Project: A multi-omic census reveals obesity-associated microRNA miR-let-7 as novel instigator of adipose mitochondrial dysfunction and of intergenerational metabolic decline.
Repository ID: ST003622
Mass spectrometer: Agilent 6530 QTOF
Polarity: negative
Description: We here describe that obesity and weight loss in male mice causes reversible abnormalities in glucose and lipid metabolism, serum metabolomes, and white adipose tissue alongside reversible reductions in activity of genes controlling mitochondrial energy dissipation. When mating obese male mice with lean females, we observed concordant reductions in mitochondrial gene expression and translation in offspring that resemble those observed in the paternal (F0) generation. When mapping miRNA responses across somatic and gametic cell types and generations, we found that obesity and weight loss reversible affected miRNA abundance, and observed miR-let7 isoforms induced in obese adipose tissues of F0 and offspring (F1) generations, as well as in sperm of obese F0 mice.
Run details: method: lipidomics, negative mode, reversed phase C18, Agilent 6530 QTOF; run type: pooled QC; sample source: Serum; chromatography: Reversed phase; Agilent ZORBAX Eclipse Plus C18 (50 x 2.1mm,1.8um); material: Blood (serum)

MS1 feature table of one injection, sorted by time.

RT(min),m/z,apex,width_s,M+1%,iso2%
10.60,438.968,9.0e2,13,-,-
10.60,238.998,8.4e2,4,-,-
10.61,441.000,1.3e3,8,-,-
10.61,335.036,1.2e3,2,-,-
10.61,485.007,1.3e3,5,-,-
10.61,365.027,9.8e2,1,-,-
10.61,282.974,8.7e2,8,-,-
10.62,305.216,1.8e3,5,-,-
10.62,447.029,1.1e3,6,-,-
10.62,669.005,1.2e3,9,-,-
10.63,365.020,1.0e3,1,-,-
10.63,531.467,9.0e2,22,-,-
10.63,438.973,8.5e2,3,-,-
10.64,775.612,1.9e3,14,-,-
10.64,151.000,9.9e2,12,-,-
10.64,409.312,9.5e2,3,-,-
10.65,217.122,1.3e3,4,-,-
10.65,783.022,9.5e2,24,-,-
10.65,776.615,1.3e3,13,-,-
10.66,220.997,1.2e3,3,-,-
10.66,288.022,1.0e3,2,-,-
10.66,203.028,9.1e2,5,-,-
10.66,198.976,1.0e3,6,-,-
10.66,223.141,1.9e3,23,-,-
10.66,305.165,1.5e3,5,-,-
10.66,417.036,1.3e3,33,-,-
10.67,287.993,1.2e3,2,-,-
10.67,833.010,9.9e2,21,-,-
10.67,155.028,9.2e2,3,-,-
10.67,282.251,9.1e2,8,-,-
10.67,766.982,8.7e2,15,-,-
10.67,471.028,8.3e2,3,-,-
10.67,421.156,8.3e2,11,-,-
10.67,283.031,1.6e3,13,-,-
10.67,466.305,1.1e3,4,-,-
10.68,485.004,1.3e3,1,-,-
10.68,279.232,1.4e3,17,-,-
10.68,920.865,1.1e3,4,-,-
10.68,383.175,9.0e2,15,-,-
10.69,465.307,2.0e3,44,-,-
10.69,441.001,1.1e3,3,-,-
10.69,174.003,9.7e2,5,-,-
10.69,456.999,1.4e3,2,-,-
10.69,605.001,9.7e2,12,-,-
10.69,365.034,1.1e3,4,-,-
10.69,364.975,8.6e2,5,-,-
10.70,358.997,1.3e3,16,-,-
10.70,356.966,9.0e2,10,-,-
10.70,146.972,8.5e2,3,-,-
10.70,101.001,1.4e3,7,-,-
10.70,253.028,9.9e2,3,-,-
10.70,731.014,9.6e2,15,-,-
10.70,710.030,9.4e2,4,-,-
10.71,113.073,1.3e3,3,-,-
10.71,587.002,1.2e3,12,-,-
10.71,611.310,1.1e3,26,-,-
10.71,447.028,1.1e3,3,-,-
10.71,499.035,1.0e3,13,-,-
10.71,223.183,9.6e2,1,-,-
10.71,248.961,1.7e3,20,-,-
10.71,203.032,8.4e2,2,-,-
10.71,400.146,1.3e3,42,-,-
10.71,449.002,1.1e3,9,-,-
10.71,240.980,8.4e2,2,-,-
10.72,155.028,9.9e2,2,-,-
10.72,478.989,9.1e2,9,-,-
10.72,529.018,8.2e2,3,-,-
10.73,297.082,1.0e3,19,-,-
10.73,376.099,8.9e2,5,-,-
10.74,277.184,1.1e3,3,-,-
10.74,422.131,1.8e3,41,-,-
10.74,305.218,1.7e3,3,-,-
10.74,209.005,1.6e3,31,-,-
10.74,203.027,1.1e3,2,-,-
10.74,340.124,8.6e2,6,-,-
10.75,465.304,1.8e3,3,-,-
10.75,365.029,1.3e3,4,-,-
10.76,409.310,1.0e3,14,-,-
10.76,642.994,1.0e3,20,-,-
10.76,240.978,1.0e3,2,-,-
10.76,233.030,8.2e2,18,-,-
10.76,440.993,8.7e2,1,-,-
10.76,174.000,8.4e2,2,-,-
10.77,305.164,1.4e3,3,-,-
10.78,447.033,1.3e3,5,-,-
10.78,523.003,1.1e3,14,-,-
10.78,307.029,9.0e2,4,-,-
10.78,777.011,8.7e2,14,-,-
10.79,197.049,1.4e3,10,-,-
10.79,220.997,1.1e3,3,-,-
10.79,376.105,9.1e2,5,-,-
10.79,253.029,8.7e2,2,-,-
10.79,365.030,1.1e3,9,-,-
10.79,983.003,1.1e3,7,-,-
10.79,276.994,1.0e3,2,-,-
10.79,602.975,9.1e2,10,-,-
10.80,113.989,1.1e3,25,-,-
10.80,307.023,9.6e2,1,-,-
10.80,649.012,1.2e3,12,-,-
10.80,121.031,1.1e3,14,-,-
10.80,499.037,8.2e2,5,-,-
10.81,321.005,1.5e3,4,-,-
10.81,415.301,8.8e2,2,-,-
10.81,174.000,8.8e2,3,-,-
10.81,113.100,8.4e2,17,-,-
10.81,731.012,9.6e2,2,-,-
10.81,593.019,8.8e2,36,-,-
10.81,269.089,1.5e3,34,-,-
10.82,485.006,1.5e3,8,-,-
10.82,223.186,1.1e3,2,-,-
10.82,159.077,1.2e3,3,-,-
10.83,520.966,1.0e3,15,-,-
10.83,375.179,8.2e2,5,-,-
10.83,59.098,1.5e3,6,-,-
10.83,277.182,1.1e3,2,-,-
10.83,955.025,8.9e2,41,-,-
10.83,447.025,1.1e3,3,-,-
10.84,277.184,1.3e3,9,-,-
10.84,389.029,8.5e2,11,-,-
10.84,580.394,8.3e2,30,-,-
10.85,279.233,1.4e3,13,-,-
10.85,389.289,9.9e2,18,-,-
10.85,359.002,9.2e2,1,-,-
10.85,792.027,9.0e2,22,-,-
10.85,98.941,8.7e2,30,-,-
10.86,155.030,8.9e2,3,-,-
10.86,283.031,1.8e3,14,-,-
10.86,276.994,1.4e3,7,-,-
10.86,291.199,1.3e3,35,-,-
10.86,602.971,9.5e2,3,-,-
10.86,675.017,8.5e2,3,-,-
10.87,447.031,1.6e3,7,-,-
10.87,203.029,1.0e3,11,-,-
10.87,209.006,1.2e3,1,-,-
10.87,179.058,8.6e2,6,-,-
10.87,240.983,8.2e2,4,-,-
10.88,456.996,1.8e3,36,-,-
10.88,423.129,8.3e2,2,-,-
10.88,403.003,1.7e3,24,-,-
10.88,288.013,1.1e3,2,-,-
10.88,301.006,9.1e2,3,-,-
10.89,520.968,1.1e3,11,-,-
10.89,240.979,9.9e2,4,-,-
10.89,225.019,8.3e2,4,-,-
10.89,356.966,9.1e2,19,-,-
10.89,473.403,8.8e2,2,-,-
10.89,240.099,8.2e2,2,-,-
10.90,634.038,1.4e3,37,-,-
10.90,785.010,1.2e3,8,43,-
10.91,155.003,1.7e3,22,-,-
10.91,447.023,1.0e3,1,-,-
10.91,956.976,9.0e2,2,-,-
10.91,390.001,8.7e2,12,-,-
10.92,155.001,1.6e3,4,-,-
10.92,449.002,1.2e3,13,-,-
10.92,253.033,1.1e3,15,-,-
10.92,387.187,1.1e3,3,-,-
10.92,198.976,9.6e2,5,-,-
10.92,499.032,8.5e2,4,-,-
10.92,422.994,8.3e2,7,-,-
10.92,415.304,8.2e2,1,-,-
10.92,478.990,8.5e2,5,-,-
10.92,593.021,8.4e2,5,-,-
10.93,279.230,1.2e3,2,-,-
10.93,389.032,8.5e2,4,-,-
10.93,101.000,1.2e3,13,-,-
10.93,1034.334,1.1e3,2,-,-
10.93,522.999,8.9e2,5,-,-
10.93,504.999,1.3e3,17,-,-
10.94,159.077,1.3e3,9,-,-
10.94,983.002,1.1e3,15,-,-
10.94,305.165,1.5e3,4,-,-
10.94,440.997,1.0e3,6,-,-
10.95,217.122,1.3e3,10,-,-
10.95,300.010,1.8e3,110,-,-
10.95,256.236,1.1e3,11,-,-
10.95,472.008,8.6e2,18,-,-
10.96,309.175,1.3e3,12,-,-
10.96,225.022,9.7e2,5,-,-
10.96,219.005,9.3e2,7,-,-
10.96,309.177,1.2e3,4,-,-
10.96,527.450,9.7e2,3,-,-
10.97,209.005,1.3e3,11,-,-
10.97,649.010,1.2e3,12,-,-
10.97,444.987,1.9e3,2,-,-
10.97,113.072,1.4e3,10,-,-
10.97,376.101,1.3e3,12,-,-
10.97,602.975,9.8e2,11,-,-
10.97,202.029,8.5e2,5,-,-
10.97,134.046,8.3e2,13,-,-
10.98,684.977,9.7e2,13,-,-
10.98,221.000,8.7e2,9,-,-
10.98,581.037,8.7e2,3,-,-
10.99,223.186,9.5e2,2,-,-
10.99,297.082,9.2e2,13,-,-
10.99,724.997,9.1e2,39,-,-
10.99,478.989,9.1e2,4,-,-
10.99,276.992,1.6e3,15,-,-
10.99,277.183,1.3e3,3,-,-
10.99,387.188,1.2e3,4,-,-
